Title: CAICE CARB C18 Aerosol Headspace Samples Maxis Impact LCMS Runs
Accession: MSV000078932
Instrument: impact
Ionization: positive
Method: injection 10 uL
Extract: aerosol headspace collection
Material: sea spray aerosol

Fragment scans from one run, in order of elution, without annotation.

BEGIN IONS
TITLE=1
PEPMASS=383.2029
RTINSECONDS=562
104.9895 12
142.9334 15
197.9666 13
240.1253 13
244.0951 15
252.2335 16
262.9310 15
292.8850 14
295.1799 12
301.2134 100
302.2152 58
303.2114 14
335.0890 12
342.2213 13
354.1991 14
368.1932 12
369.1163 14
381.2927 16
END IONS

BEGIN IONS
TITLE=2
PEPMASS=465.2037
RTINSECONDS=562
104.9901 30
131.9136 14
174.9902 16
224.0740 11
226.8749 11
227.0396 12
247.1775 11
283.1657 12
301.2130 37
302.2180 36
313.1040 15
355.0829 11
361.3116 11
383.3097 11
385.1572 13
385.2932 100
386.2876 32
463.2967 11
END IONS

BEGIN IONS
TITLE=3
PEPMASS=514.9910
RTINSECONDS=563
69.0865 9
104.9914 51
120.9353 7
184.8880 16
185.8885 11
186.9958 100
188.0014 9
239.0327 9
266.8940 12
266.9771 12
268.9998 50
269.9975 11
271.1032 8
360.3296 8
385.2800 9
385.3106 11
387.2844 7
474.3083 9
END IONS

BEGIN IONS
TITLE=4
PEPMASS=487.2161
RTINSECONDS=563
104.9945 41
123.0130 33
142.9395 100
147.1268 30
163.0479 30
184.8874 33
221.0008 30
221.1723 30
240.2764 31
266.8894 36
269.0737 41
367.2787 59
368.2849 48
382.0698 32
383.2679 31
405.3191 30
407.2731 55
485.3863 43
END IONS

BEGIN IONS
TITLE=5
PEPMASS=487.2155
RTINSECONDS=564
65.9621 62
144.9280 78
151.0335 67
180.9218 81
184.8886 100
186.9929 67
206.9328 65
225.8996 67
237.1638 70
243.0277 78
266.8954 72
268.9956 65
291.8811 64
324.1677 65
327.8917 74
332.0783 70
485.2832 64
485.5504 81
END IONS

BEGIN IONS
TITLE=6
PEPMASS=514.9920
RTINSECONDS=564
65.9685 8
104.9909 37
105.9972 7
122.9645 7
184.8920 22
186.9941 100
188.0000 16
226.9829 6
266.8943 15
268.9997 77
270.0041 9
270.7237 6
293.9855 6
349.8936 8
350.9943 6
369.3926 7
384.8815 7
429.4118 8
END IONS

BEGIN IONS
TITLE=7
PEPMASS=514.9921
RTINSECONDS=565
56.0653 5
104.9919 51
105.9971 5
128.9543 6
158.9629 5
184.8893 28
185.8933 6
186.9950 100
187.0293 6
212.0300 5
225.8967 5
266.8932 7
268.9978 24
269.9587 5
348.8856 5
429.3231 17
430.3242 8
459.8813 6
END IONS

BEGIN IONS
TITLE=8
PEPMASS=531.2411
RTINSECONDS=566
142.9404 28
184.8940 16
184.9820 16
186.9921 15
239.0869 16
250.2258 15
284.8146 17
301.2065 15
364.2357 16
371.1635 100
383.0345 16
405.3352 16
407.3234 15
408.3676 15
411.3057 31
453.1705 16
529.3951 38
529.4329 20
END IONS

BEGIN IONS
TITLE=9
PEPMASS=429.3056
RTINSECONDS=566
98.0989 13
104.9905 100
121.1037 11
149.1381 11
184.8894 29
185.8868 13
186.9962 53
187.1315 14
205.0148 11
240.9211 14
266.8945 16
268.9990 32
286.8452 13
321.3196 24
338.3482 17
371.1625 12
372.1610 20
426.3719 11
END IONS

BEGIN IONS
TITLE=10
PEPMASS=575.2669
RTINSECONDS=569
104.9918 39
142.9432 44
165.0961 46
184.8866 100
218.8719 41
228.9799 47
246.9717 37
266.8952 53
268.9959 37
283.2868 34
347.7771 34
413.3017 35
416.2581 37
455.3385 36
497.4338 32
547.6663 33
573.4365 62
573.4946 35
END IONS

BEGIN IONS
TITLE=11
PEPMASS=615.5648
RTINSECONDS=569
123.1146 57
163.1447 60
184.8899 57
186.9958 100
205.0807 61
224.8789 62
266.8941 65
287.9582 71
334.9987 57
346.8024 53
351.8832 57
367.1988 55
371.1653 79
420.0073 55
489.3215 52
532.8755 53
535.2698 60
613.5388 91
END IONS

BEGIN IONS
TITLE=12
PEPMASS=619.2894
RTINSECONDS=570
129.9828 40
142.9407 42
184.8889 76
186.9971 100
211.9859 38
229.9498 42
293.9949 72
331.9736 56
371.1650 82
389.1892 45
414.9527 45
453.1815 38
476.0015 48
477.9923 53
499.3593 55
540.0016 53
616.5881 81
617.5848 57
END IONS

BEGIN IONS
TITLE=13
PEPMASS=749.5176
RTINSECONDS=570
128.9568 12
186.9928 17
222.1378 11
269.9981 11
323.1561 10
435.0266 13
465.2390 12
587.5399 13
649.4446 16
650.4803 19
654.2479 10
664.3387 12
697.3408 10
709.3780 100
710.3886 41
711.3792 36
712.3841 29
713.3951 13
END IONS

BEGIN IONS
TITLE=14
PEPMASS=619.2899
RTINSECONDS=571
142.9431 31
206.9271 27
394.7716 26
411.3146 28
413.9807 26
416.9761 30
456.0029 29
499.3587 57
539.3559 35
539.9985 100
540.9960 36
558.0169 33
615.5908 45
616.5536 43
616.5966 34
617.3641 27
617.4504 29
617.5222 53
END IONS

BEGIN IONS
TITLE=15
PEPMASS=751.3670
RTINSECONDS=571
93.9445 11
227.2077 9
228.9947 9
254.9984 9
284.8214 9
549.9250 9
575.9294 10
628.4904 20
651.4832 11
666.2396 10
699.5632 10
709.3806 100
710.3823 61
711.3798 75
712.3885 32
713.3977 14
713.5494 9
749.5371 59
END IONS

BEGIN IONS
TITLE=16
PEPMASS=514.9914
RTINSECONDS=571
50.9331 11
104.9917 34
128.9522 13
172.9968 15
184.8865 31
186.9966 100
188.0059 13
191.0391 10
237.0998 9
269.0004 76
270.0055 12
281.0684 13
381.3047 10
399.2727 10
426.1831 15
472.3858 11
475.7630 11
513.3729 10
END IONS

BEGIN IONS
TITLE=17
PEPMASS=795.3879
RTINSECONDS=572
130.1609 39
268.9965 46
282.9552 32
293.9991 31
302.2048 29
318.9371 33
323.1701 33
348.7824 31
426.1955 37
430.2735 26
471.0426 33
591.2585 35
663.3352 29
686.4276 29
693.4648 31
777.9401 35
793.4806 33
793.5635 100
END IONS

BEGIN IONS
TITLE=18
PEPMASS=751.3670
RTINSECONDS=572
133.0904 13
167.1413 14
335.9891 10
473.2335 13
516.5093 12
589.4324 12
611.8401 11
628.5103 14
649.4467 13
650.4585 12
657.3713 11
686.4344 10
693.3299 12
709.3849 100
710.3803 56
711.3843 74
712.3759 24
749.5399 25
END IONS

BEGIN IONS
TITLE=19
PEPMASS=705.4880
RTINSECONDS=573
293.9948 7
378.9669 6
439.2035 21
454.3738 6
495.2682 78
496.2687 30
551.3300 100
552.3308 28
587.4032 7
605.4227 14
607.3920 93
607.4888 12
608.3950 34
609.3856 10
609.4274 5
663.4517 98
664.4593 34
668.3254 6
END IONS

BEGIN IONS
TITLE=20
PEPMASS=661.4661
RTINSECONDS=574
186.9959 41
228.9768 75
269.0031 60
309.2738 45
331.2131 50
361.8794 43
374.9671 68
375.0210 49
416.9341 53
419.2290 52
481.2923 43
495.2620 55
496.2710 63
551.3346 89
552.3282 62
603.0966 45
608.3917 100
658.6957 46
END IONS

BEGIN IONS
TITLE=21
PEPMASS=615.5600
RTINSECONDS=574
135.1147 54
144.1487 100
147.0643 81
151.9809 47
184.8971 54
186.9930 76
222.0814 49
266.8930 57
273.1177 52
306.8760 52
347.2508 50
350.9080 51
357.0857 60
371.1525 49
372.2266 50
402.9905 83
435.2338 50
511.1184 48
END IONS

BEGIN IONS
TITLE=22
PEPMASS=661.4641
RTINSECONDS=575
141.0640 48
164.9300 32
184.8834 32
186.9946 31
244.9507 32
269.0023 42
280.2690 31
348.9200 31
381.3131 31
383.1339 47
439.1953 54
495.2669 100
512.2925 32
551.3206 84
551.3593 54
604.7973 31
607.3785 68
620.4043 42
END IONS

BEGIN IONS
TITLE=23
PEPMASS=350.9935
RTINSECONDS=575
70.8917 7
76.9066 6
89.9932 8
104.9913 100
129.9811 6
184.8904 51
186.9957 78
187.1317 8
188.0011 22
189.9606 7
212.2010 7
224.8848 7
225.8879 6
266.9840 8
268.9960 14
271.9818 8
291.9027 7
349.2007 11
END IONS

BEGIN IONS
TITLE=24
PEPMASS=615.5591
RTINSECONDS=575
128.9455 64
182.8879 64
184.8922 58
186.9986 100
225.2696 57
229.2146 75
270.0013 71
312.3168 58
328.2235 62
332.8691 58
357.1549 70
367.2138 58
371.1645 96
373.1633 62
424.9405 58
474.4803 67
531.4058 61
577.3864 59
END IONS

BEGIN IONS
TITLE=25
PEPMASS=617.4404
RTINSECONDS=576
95.0853 16
104.9856 14
184.8916 12
206.9845 13
226.9262 12
228.9783 13
268.9991 34
273.0060 15
284.8385 13
308.8754 12
415.9742 18
427.9672 12
439.4967 12
456.0458 14
477.9856 14
539.3631 12
575.2050 12
615.5839 100
END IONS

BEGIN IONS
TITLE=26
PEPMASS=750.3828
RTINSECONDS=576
184.8889 7
186.7865 7
187.0046 6
268.9984 6
292.9741 6
348.8927 7
349.7825 7
512.8959 6
563.3624 7
587.5462 10
610.7540 7
622.0253 9
709.3796 100
710.3862 34
711.3845 54
711.4802 6
712.3899 24
713.3744 8
END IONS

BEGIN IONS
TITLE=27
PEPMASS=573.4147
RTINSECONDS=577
129.9934 49
186.9036 47
211.9928 55
244.8857 63
244.9495 99
266.8897 100
269.0007 88
291.2106 61
305.0017 87
324.1619 89
346.7933 64
361.2448 52
431.3684 49
487.3851 100
530.3682 53
571.3792 49
571.6771 52
571.7104 54
END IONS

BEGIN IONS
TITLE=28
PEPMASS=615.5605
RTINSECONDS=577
133.0998 85
184.8945 82
185.8871 97
187.0099 100
226.8784 80
254.9958 77
282.2873 75
299.3156 77
308.8881 82
311.2905 80
346.8733 82
356.0632 80
369.3248 78
373.8942 83
431.8807 73
531.4103 88
612.4811 73
613.5674 77
END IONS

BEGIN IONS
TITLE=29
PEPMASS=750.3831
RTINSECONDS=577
244.9635 7
266.9195 7
269.0060 9
282.9893 7
348.8984 7
360.9047 8
406.8592 7
427.7991 9
525.4246 8
533.8269 7
575.1151 7
662.0953 9
671.2501 8
693.3389 10
709.3824 100
710.3799 55
711.3828 65
712.3866 25
END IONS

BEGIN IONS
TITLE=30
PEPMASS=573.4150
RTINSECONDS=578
104.9910 74
184.8878 56
186.9954 86
222.9126 56
227.2025 64
243.8469 56
247.0066 56
265.9622 55
266.8905 100
268.9965 86
281.0327 73
343.1541 54
346.8042 90
385.1756 80
404.8044 63
487.3734 74
489.3367 60
531.2897 63
END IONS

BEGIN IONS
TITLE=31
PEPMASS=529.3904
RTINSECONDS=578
105.0817 79
142.9459 82
167.1058 77
175.0331 100
184.8919 66
185.8993 71
224.2506 77
255.0723 61
265.9200 79
280.9527 63
284.9902 68
315.1990 63
342.3731 66
350.0698 65
366.0307 63
366.8910 63
473.3301 65
527.5057 65
END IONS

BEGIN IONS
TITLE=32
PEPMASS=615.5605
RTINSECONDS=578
104.9929 61
149.0780 60
151.9764 55
175.0278 52
184.8908 96
205.9107 66
209.0472 62
229.0105 62
269.0015 54
310.3189 56
329.7030 61
357.1672 64
430.9930 61
453.1709 79
503.9296 55
613.3974 55
613.4400 57
613.5599 100
END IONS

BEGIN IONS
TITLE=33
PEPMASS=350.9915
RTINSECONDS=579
77.0953 9
91.0416 8
101.1261 8
104.9914 100
105.1286 13
128.9526 8
129.9845 8
182.8992 8
184.8870 49
184.9245 9
184.9764 9
185.8891 15
186.9954 89
225.8917 11
247.9044 9
268.0938 8
268.9993 16
269.0259 8
END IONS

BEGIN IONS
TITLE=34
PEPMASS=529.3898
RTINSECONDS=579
104.9919 69
107.9756 49
184.8924 100
186.9967 65
226.9834 56
235.2026 49
254.1296 57
284.8153 51
287.1087 59
290.2509 52
304.8454 49
325.0539 53
450.2223 59
454.4467 49
461.3444 52
486.3800 53
488.2896 72
524.5632 49
END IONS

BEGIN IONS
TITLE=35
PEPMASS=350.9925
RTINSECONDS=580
104.9307 6
104.9913 100
129.9797 6
136.1640 7
178.1166 11
184.8881 32
184.9756 7
185.8849 6
185.9722 6
186.8897 6
186.9955 84
187.0286 6
187.9953 8
188.9919 5
269.0012 17
271.1039 6
289.1948 6
333.1453 8
END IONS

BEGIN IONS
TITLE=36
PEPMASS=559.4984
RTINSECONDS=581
134.9968 50
186.9966 44
228.9808 100
230.9882 41
267.1139 45
269.0023 39
282.2733 37
290.9657 35
338.0811 52
346.9578 43
371.1606 34
371.8391 37
373.8858 38
475.3730 34
479.2570 42
557.4116 71
557.4635 47
557.4964 38
END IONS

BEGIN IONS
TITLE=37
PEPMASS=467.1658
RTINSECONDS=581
104.9899 9
105.9495 9
116.9858 9
140.1069 10
184.8942 21
184.9185 9
211.9924 8
219.0012 10
242.8574 8
301.2080 21
345.2782 10
383.1788 8
383.2762 10
385.1791 100
386.1839 24
386.3188 9
401.3060 10
406.3972 9
END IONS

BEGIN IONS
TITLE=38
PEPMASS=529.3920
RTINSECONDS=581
104.9875 75
129.9863 69
187.0012 87
198.9922 80
200.8593 82
228.8808 69
282.2834 76
284.9962 65
285.9537 84
289.9084 82
310.3238 84
313.1854 87
365.0183 71
381.1457 87
386.1937 73
487.0958 71
487.3622 80
504.2942 100
END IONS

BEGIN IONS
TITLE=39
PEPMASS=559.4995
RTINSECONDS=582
105.0019 34
129.9884 34
184.8876 40
202.8964 54
228.9862 100
278.9555 39
290.9759 43
311.1371 38
337.9568 33
364.8550 37
371.1670 36
385.1823 45
396.2905 40
398.3755 34
477.6694 44
510.6689 35
519.2563 34
557.5024 45
END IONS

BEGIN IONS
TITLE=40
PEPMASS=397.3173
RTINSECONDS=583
149.0243 31
184.8971 63
224.8790 37
230.9160 32
233.0755 31
249.7579 36
252.9516 45
259.9414 81
313.1013 38
314.8631 45
315.2444 53
317.1963 44
357.1540 100
360.7080 59
374.9790 41
378.0493 51
378.3599 33
395.3058 33
END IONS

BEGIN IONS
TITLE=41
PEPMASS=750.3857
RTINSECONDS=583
144.0725 8
166.0942 8
174.1210 7
184.8890 6
224.8760 6
225.0132 7
236.9471 8
252.8630 8
488.2411 6
610.9980 7
685.4228 7
695.4207 6
698.3552 6
709.3851 100
710.3861 60
711.3766 52
712.3934 15
713.3656 7
END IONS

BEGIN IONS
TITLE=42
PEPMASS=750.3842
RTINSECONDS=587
129.9866 7
130.1610 9
141.0713 8
164.9482 7
273.9831 7
329.3091 8
358.9805 9
391.8344 8
503.1570 8
693.3383 7
696.8429 8
709.3818 100
710.3830 65
710.4627 8
711.3817 46
712.3821 16
713.3864 12
748.5092 8
END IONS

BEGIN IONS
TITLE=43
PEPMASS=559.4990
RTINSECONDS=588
128.9435 39
146.9791 39
169.0780 36
184.8873 43
187.9981 36
203.0073 46
211.9957 42
228.9861 100
254.8815 53
323.1315 36
348.9058 42
373.8826 39
399.1783 37
479.2187 37
479.2927 38
513.4146 39
515.3282 61
557.4380 76
END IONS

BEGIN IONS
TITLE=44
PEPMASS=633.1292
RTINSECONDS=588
151.0608 36
164.9303 34
185.8963 40
223.0670 44
225.0414 40
287.0104 50
346.0108 40
346.7896 36
355.0699 58
356.0728 49
357.0664 51
361.0266 46
366.8487 43
385.1808 100
427.3672 34
432.0707 36
468.1971 47
512.7435 41
END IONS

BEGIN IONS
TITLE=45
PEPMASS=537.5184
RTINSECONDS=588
104.9960 13
129.9888 21
133.0861 13
161.8596 16
184.8866 19
189.1396 12
239.2431 11
251.9596 16
254.2374 11
281.2965 16
282.0667 11
282.2812 100
283.2797 18
299.3103 18
300.3059 12
371.1611 25
372.9219 12
525.2696 11
END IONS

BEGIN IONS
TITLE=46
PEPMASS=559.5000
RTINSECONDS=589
103.9977 73
184.8926 100
228.9829 78
261.9844 71
280.2758 71
285.6917 67
312.1378 97
314.9829 70
333.8786 86
341.2331 92
345.2230 70
385.2177 75
395.3966 70
399.2137 75
447.8068 92
515.3273 81
551.1761 71
557.4993 81
END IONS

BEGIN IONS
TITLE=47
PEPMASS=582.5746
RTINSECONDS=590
184.8862 6
228.9814 4
269.0025 9
270.8680 4
271.2702 4
281.2959 23
282.2794 100
283.2843 13
284.2855 9
299.3063 43
300.3097 14
310.3189 7
311.3144 4
357.1514 7
537.5344 29
538.5454 9
539.5498 5
543.1429 6
END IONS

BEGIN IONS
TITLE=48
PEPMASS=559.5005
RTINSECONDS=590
129.9852 90
132.9919 59
140.9649 47
185.8989 97
225.8880 69
228.9779 91
244.9633 47
252.9926 60
283.0995 65
369.9629 48
371.1775 52
380.1218 59
431.8146 50
437.0074 60
467.7947 50
481.1952 100
528.3820 56
557.4539 56
END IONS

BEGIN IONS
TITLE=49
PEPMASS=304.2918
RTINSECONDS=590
91.0573 15
92.0537 9
140.9814 10
162.9051 11
180.0378 13
184.8896 9
185.8954 10
194.0721 9
211.7726 8
211.9347 8
212.1664 9
212.2376 100
213.2408 12
239.8116 11
260.2043 10
261.1482 7
301.1828 8
302.1845 7
END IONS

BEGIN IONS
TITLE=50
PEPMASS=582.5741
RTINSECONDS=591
149.1286 4
211.8624 4
239.2576 5
272.2772 7
281.2944 44
282.2812 100
283.2819 27
283.3270 4
284.2905 10
294.8014 4
299.3065 51
300.3087 15
310.3133 8
329.2259 4
385.2138 5
537.5371 18
538.5375 14
539.5413 6
END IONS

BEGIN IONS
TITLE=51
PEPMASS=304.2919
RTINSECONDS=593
52.9050 13
91.0527 28
92.0517 15
140.9648 10
184.8915 16
185.0944 9
194.1523 10
212.2381 100
213.2414 44
217.0984 14
249.2236 15
262.1323 13
274.1176 14
275.1689 10
276.1627 12
288.2787 8
294.8456 12
302.1566 12
END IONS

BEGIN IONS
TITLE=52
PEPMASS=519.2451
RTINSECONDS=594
184.8917 12
251.0570 20
257.0277 10
296.9976 10
307.1113 33
310.3838 9
363.1740 100
364.1779 22
365.1783 17
398.8524 9
419.2334 34
420.2430 21
462.2039 9
469.1852 9
501.3519 10
505.2521 9
517.1746 9
517.3750 24
END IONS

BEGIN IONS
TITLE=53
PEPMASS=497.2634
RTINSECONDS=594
189.9641 32
235.0362 35
259.1149 25
284.8555 27
324.8101 36
325.2833 26
335.1518 33
339.1573 29
357.1741 34
414.2162 36
415.0138 28
415.2772 35
441.2167 100
442.2210 34
493.4046 24
494.5706 31
495.2971 24
495.3456 32
END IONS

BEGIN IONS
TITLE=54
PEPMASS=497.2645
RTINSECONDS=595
144.9714 11
169.0029 12
281.1089 13
291.1119 13
309.1214 13
328.8544 13
330.2587 12
333.0182 14
357.1530 14
385.1612 19
385.7917 13
387.1522 17
404.1958 14
441.2181 100
442.2174 30
442.2903 13
443.2193 12
494.5759 11
END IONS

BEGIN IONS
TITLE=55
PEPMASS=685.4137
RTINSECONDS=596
519.2613 100
520.2635 54
521.2640 13
601.2571 4
683.2706 4
END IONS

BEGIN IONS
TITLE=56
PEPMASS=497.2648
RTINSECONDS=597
132.0006 16
232.8264 15
266.8572 13
268.9948 16
272.0703 14
284.2916 15
284.8249 14
329.0956 13
329.2508 13
355.1996 14
357.1519 13
382.1557 15
385.1613 27
395.2777 13
410.2870 14
423.4209 14
441.2141 100
442.2230 45
END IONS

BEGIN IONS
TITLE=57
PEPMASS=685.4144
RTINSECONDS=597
357.1596 3
519.2606 100
520.2646 49
521.2729 6
601.2501 4
683.2587 5
END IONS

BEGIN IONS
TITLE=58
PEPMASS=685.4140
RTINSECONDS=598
116.0671 3
147.1150 3
266.9029 3
269.7727 3
282.0096 3
343.1017 3
371.1763 3
464.9431 4
503.0851 3
519.2601 100
520.2622 41
521.2675 11
522.2678 4
532.8705 3
601.4785 3
670.6207 3
683.2589 4
683.4274 3
END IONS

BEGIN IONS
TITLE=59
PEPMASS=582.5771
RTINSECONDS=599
109.1006 3
129.9843 5
184.8863 4
212.1636 3
261.1709 3
279.2915 3
281.2961 26
282.2809 100
283.2820 31
284.2874 7
299.3074 39
300.3118 10
420.8680 3
479.0183 4
519.2681 4
537.5391 18
538.5366 11
END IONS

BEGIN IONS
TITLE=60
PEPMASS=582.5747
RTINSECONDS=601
228.2133 6
254.9892 7
281.2969 42
282.2335 7
282.2800 100
283.2823 23
296.2509 6
299.3079 47
300.3100 13
457.3476 8
485.2927 7
501.3674 6
519.2572 6
519.5170 6
537.5328 22
538.5428 22
539.5413 8
554.3555 7
END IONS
